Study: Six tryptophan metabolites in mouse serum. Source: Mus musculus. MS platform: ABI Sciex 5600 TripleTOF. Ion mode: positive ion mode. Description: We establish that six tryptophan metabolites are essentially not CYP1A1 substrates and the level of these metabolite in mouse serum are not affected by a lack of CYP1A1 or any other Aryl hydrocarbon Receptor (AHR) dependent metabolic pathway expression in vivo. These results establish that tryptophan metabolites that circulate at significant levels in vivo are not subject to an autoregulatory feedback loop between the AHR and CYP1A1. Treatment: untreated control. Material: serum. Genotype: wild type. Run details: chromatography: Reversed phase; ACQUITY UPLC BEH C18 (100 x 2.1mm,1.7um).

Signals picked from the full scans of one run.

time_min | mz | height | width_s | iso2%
10.73 | 977.4688 | 1.3e3 | 24 | 77
10.73 | 977.6937 | 1.3e3 | 19 | -
10.73 | 877.8305 | 1.3e3 | 10 | -
10.73 | 990.2380 | 1.1e3 | 14 | -
10.73 | 980.7994 | 1.1e3 | 21 | -
10.73 | 980.2471 | 1.1e3 | 17 | 81
10.73 | 978.0312 | 1.0e3 | 12 | -
10.73 | 960.4704 | 9.0e2 | 19 | -
10.73 | 878.7224 | 8.8e2 | 14 | -
10.73 | 875.2305 | 7.5e2 | 19 | -
10.73 | 992.4651 | 6.6e2 | 10 | -
10.73 | 989.2486 | 5.6e2 | 21 | -
10.77 | 875.5294 | 1.7e3 | 17 | -
10.77 | 874.0337 | 1.7e3 | 10 | -
10.77 | 974.0323 | 1.5e3 | 19 | -
10.77 | 935.4672 | 1.5e3 | 12 | -
10.77 | 979.1373 | 1.3e3 | 14 | 84
10.77 | 966.8148 | 1.2e3 | 14 | -
10.77 | 971.9219 | 1.2e3 | 17 | -
10.77 | 877.4270 | 1.2e3 | 14 | -
10.77 | 960.6941 | 1.2e3 | 14 | -
10.77 | 980.3531 | 1.1e3 | 17 | -
10.77 | 877.5257 | 1.1e3 | 17 | -
10.77 | 984.5744 | 1.0e3 | 12 | -
10.77 | 978.1359 | 9.7e2 | 17 | -
10.77 | 966.2575 | 8.8e2 | 17 | -
10.77 | 978.9100 | 8.8e2 | 12 | -
10.77 | 981.8066 | 8.8e2 | 12 | -
10.77 | 981.9067 | 7.9e2 | 7 | -
10.77 | 985.3424 | 7.5e2 | 19 | -
10.77 | 984.0175 | 6.8e2 | 12 | -
10.77 | 983.7912 | 6.5e2 | 17 | -
10.77 | 983.2404 | 5.5e2 | 26 | -
10.81 | 979.5816 | 8.3e2 | 12 | -
10.81 | 812.4161 | 6.6e2 | 21 | -
10.81 | 958.6982 | 6.4e2 | 14 | -
10.81 | 295.1516 | 6.1e2 | 10 | -
10.81 | 453.3053 | 3.0e2 | 21 | -
10.81 | 512.3462 | 2.7e2 | 19 | -
10.85 | 966.3629 | 8.0e2 | 14 | -
10.85 | 993.0195 | 5.1e2 | 29 | -
10.85 | 994.2385 | 5.0e2 | 43 | -
10.85 | 554.3298 | 4.6e2 | 17 | -
10.89 | 971.7000 | 1.3e3 | 17 | -
10.89 | 971.8082 | 1.2e3 | 17 | -
10.89 | 986.4737 | 1.2e3 | 12 | -
10.89 | 877.1244 | 1.1e3 | 14 | -
10.89 | 986.8164 | 9.8e2 | 12 | -
10.89 | 986.3721 | 9.2e2 | 12 | -
10.89 | 967.9393 | 9.0e2 | 17 | -
10.89 | 966.4650 | 7.3e2 | 17 | -
10.89 | 986.2611 | 5.6e2 | 12 | -
10.89 | 881.1223 | 3.9e2 | 14 | -
10.93 | 973.6965 | 1.7e3 | 17 | -
10.93 | 877.2218 | 1.1e3 | 10 | -
10.93 | 383.2049 | 7.4e2 | 12 | -
10.93 | 978.8068 | 6.5e2 | 21 | -
10.97 | 325.1627 | 3.2e2 | 19 | -
10.97 | 998.4554 | 2.7e2 | 14 | -
11.01 | 84.9594 | 2.7e2 | 31 | -
11.05 | 275.1854 | 5.1e2 | 19 | -
11.05 | 118.0864 | 2.3e2 | 17 | -
11.09 | 277.1414 | 7.6e2 | 26 | -
11.09 | 237.1488 | 5.2e2 | 19 | -
11.09 | 255.1597 | 4.5e2 | 14 | -
11.09 | 395.2663 | 3.0e2 | 31 | -
11.09 | 128.9506 | 2.8e2 | 31 | -
11.09 | 72.9368 | 2.0e2 | 71 | -
11.13 | 297.1691 | 1.1e3 | 10 | -
11.13 | 124.0869 | 1.9e2 | 26 | -
11.17 | 986.9180 | 1.3e3 | 7 | -
11.17 | 988.3557 | 1.2e3 | 14 | -
11.17 | 987.0257 | 1.0e3 | 14 | -
11.17 | 999.2373 | 8.6e2 | 17 | -
11.17 | 884.2307 | 8.4e2 | 10 | -
11.17 | 984.0328 | 7.7e2 | 19 | -
11.17 | 999.8111 | 4.8e2 | 14 | -
11.21 | 213.1490 | 1.2e3 | 12 | -
11.21 | 984.1462 | 1.1e3 | 10 | -
11.21 | 987.8020 | 9.0e2 | 10 | -
11.21 | 987.1408 | 9.0e2 | 10 | -
11.21 | 874.5228 | 8.1e2 | 10 | -
11.21 | 990.5802 | 7.8e2 | 17 | -
11.21 | 253.1427 | 7.8e2 | 17 | -
11.21 | 375.2019 | 7.7e2 | 21 | -
11.21 | 987.6941 | 6.8e2 | 14 | -
11.21 | 441.2101 | 6.7e2 | 10 | -
11.21 | 874.3033 | 6.7e2 | 12 | -
11.21 | 989.5793 | 6.2e2 | 14 | -
11.21 | 985.4802 | 6.1e2 | 14 | -
11.21 | 994.1341 | 5.7e2 | 10 | -
11.21 | 999.1194 | 5.6e2 | 17 | -
11.21 | 989.0277 | 5.1e2 | 17 | -
11.21 | 983.5971 | 5.1e2 | 17 | -
11.21 | 991.1324 | 4.8e2 | 14 | -
11.21 | 985.2575 | 3.4e2 | 14 | -
11.25 | 226.1816 | 4.3e2 | 33 | -
11.25 | 82.9966 | 3.1e2 | 105 | -
11.25 | 847.9849 | 3.1e2 | 12 | -
11.25 | 932.7863 | 2.8e2 | 17 | -
11.25 | 337.2227 | 2.6e2 | 14 | -
11.29 | 351.2361 | 3.5e2 | 26 | -
11.29 | 235.1337 | 3.0e2 | 17 | -
11.29 | 67.0214 | 2.0e2 | 29 | -
11.33 | 391.2839 | 1.0e3 | 12 | -
11.33 | 319.1602 | 5.8e2 | 21 | -
11.33 | 964.6263 | 5.5e2 | 10 | -
11.33 | 392.2893 | 4.9e2 | 21 | -
11.33 | 329.1584 | 4.0e2 | 24 | -
11.33 | 511.3461 | 3.1e2 | 17 | -
11.33 | 425.3131 | 2.9e2 | 31 | -
11.33 | 217.1061 | 2.5e2 | 14 | -
11.33 | 55.9341 | 2.1e2 | 71 | -
11.37 | 980.3185 | 8.5e2 | 14 | -
11.37 | 366.1390 | 8.5e2 | 12 | -
11.37 | 143.9590 | 3.0e2 | 26 | -
11.37 | 487.2985 | 3.0e2 | 26 | -
11.37 | 715.2418 | 2.3e2 | 10 | -
11.41 | 68.9935 | 2.9e2 | 83 | -
11.41 | 89.9394 | 2.6e2 | 29 | -
11.41 | 71.9290 | 2.1e2 | 29 | -
11.48 | 923.4674 | 1.1e3 | 10 | -
11.52 | 923.3571 | 1.1e3 | 14 | -
11.52 | 874.5506 | 3.6e2 | 21 | -
11.56 | 878.2186 | 1.4e3 | 17 | -
11.56 | 896.5381 | 9.3e2 | 17 | -
11.56 | 827.7394 | 6.6e2 | 10 | -
11.56 | 896.4384 | 5.8e2 | 12 | -
11.56 | 915.6978 | 5.0e2 | 19 | -
11.56 | 919.1466 | 3.7e2 | 12 | -
11.56 | 916.0201 | 2.9e2 | 17 | -
11.60 | 860.7125 | 1.2e3 | 14 | -
11.60 | 843.8799 | 1.1e3 | 7 | -
11.60 | 977.9493 | 3.2e2 | 19 | -
11.64 | 860.7975 | 9.1e2 | 12 | -
11.64 | 843.7863 | 4.5e2 | 36 | -
11.72 | 389.2519 | 7.8e2 | 33 | -
11.72 | 935.5886 | 6.4e2 | 24 | -
11.72 | 117.9343 | 3.7e2 | 83 | -
11.72 | 525.3655 | 1.9e2 | 17 | -
11.72 | 97.9679 | 1.8e2 | 31 | -
11.76 | 896.6474 | 9.3e2 | 17 | -
11.76 | 366.1397 | 2.7e2 | 24 | -
11.76 | 67.0218 | 2.6e2 | 83 | -
11.76 | 850.5027 | 2.6e2 | 24 | -
11.76 | 71.9290 | 2.4e2 | 26 | -
11.84 | 89.9396 | 2.0e2 | 33 | -
11.88 | 268.1882 | 6.6e2 | 12 | -
11.92 | 283.1725 | 1.3e3 | 7 | -
11.92 | 211.1691 | 9.8e2 | 12 | -
11.92 | 383.1825 | 6.1e2 | 12 | -
11.92 | 878.4293 | 4.5e2 | 17 | -
11.92 | 311.1834 | 4.2e2 | 43 | -
11.92 | 193.1588 | 4.0e2 | 17 | -
11.92 | 186.9567 | 3.2e2 | 64 | -
11.92 | 305.1597 | 2.8e2 | 24 | -
11.92 | 387.2010 | 2.6e2 | 17 | -
11.96 | 158.1537 | 1.3e3 | 7 | -
11.96 | 329.1937 | 8.8e2 | 40 | -
11.96 | 915.6114 | 5.7e2 | 33 | -
11.96 | 409.2801 | 5.5e2 | 48 | -
11.96 | 860.6756 | 4.7e2 | 17 | -
11.96 | 413.2659 | 4.2e2 | 45 | -
11.96 | 374.2248 | 3.7e2 | 33 | -
11.96 | 528.3728 | 3.6e2 | 21 | -
11.96 | 351.2174 | 3.0e2 | 12 | -
12.00 | 293.1982 | 4.3e2 | 43 | -
12.00 | 827.6024 | 3.9e2 | 19 | -
12.00 | 351.2362 | 3.9e2 | 26 | -
12.00 | 211.0949 | 2.9e2 | 81 | -
12.00 | 468.3250 | 2.1e2 | 14 | -
12.00 | 61.0393 | 1.7e2 | 31 | -
12.04 | 255.1588 | 9.2e2 | 29 | -
12.04 | 55.0084 | 2.2e2 | 97 | -
12.08 | 427.2094 | 4.2e2 | 19 | -
12.12 | 263.1606 | 3.2e2 | 17 | -
12.12 | 184.9857 | 3.0e2 | 17 | -
12.16 | 342.2645 | 1.6e3 | 14 | -
12.16 | 843.9715 | 6.3e2 | 21 | -
12.16 | 896.5646 | 5.9e2 | 17 | -
12.16 | 239.1636 | 5.2e2 | 14 | -
12.16 | 307.1903 | 4.9e2 | 26 | -
12.16 | 860.7547 | 4.3e2 | 21 | -
12.16 | 860.6048 | 3.8e2 | 17 | -
12.16 | 812.1763 | 3.4e2 | 14 | -
12.16 | 827.8538 | 3.1e2 | 14 | -
12.16 | 241.8838 | 2.6e2 | 36 | -
12.16 | 252.1587 | 2.6e2 | 19 | -
12.20 | 267.1584 | 5.6e2 | 21 | -
12.20 | 221.1529 | 5.5e2 | 24 | -
12.20 | 843.8103 | 3.2e2 | 17 | -
12.24 | 289.1401 | 8.4e2 | 10 | -
12.24 | 578.4183 | 2.0e2 | 33 | -
12.28 | 534.3149 | 9.8e2 | 10 | -
12.28 | 473.3242 | 6.5e2 | 14 | -
12.32 | 455.3153 | 5.9e2 | 12 | -
12.32 | 368.2696 | 4.9e2 | 21 | -
12.32 | 445.2426 | 4.6e2 | 29 | -
12.32 | 533.3304 | 3.6e2 | 71 | -
12.32 | 425.1698 | 3.1e2 | 38 | -
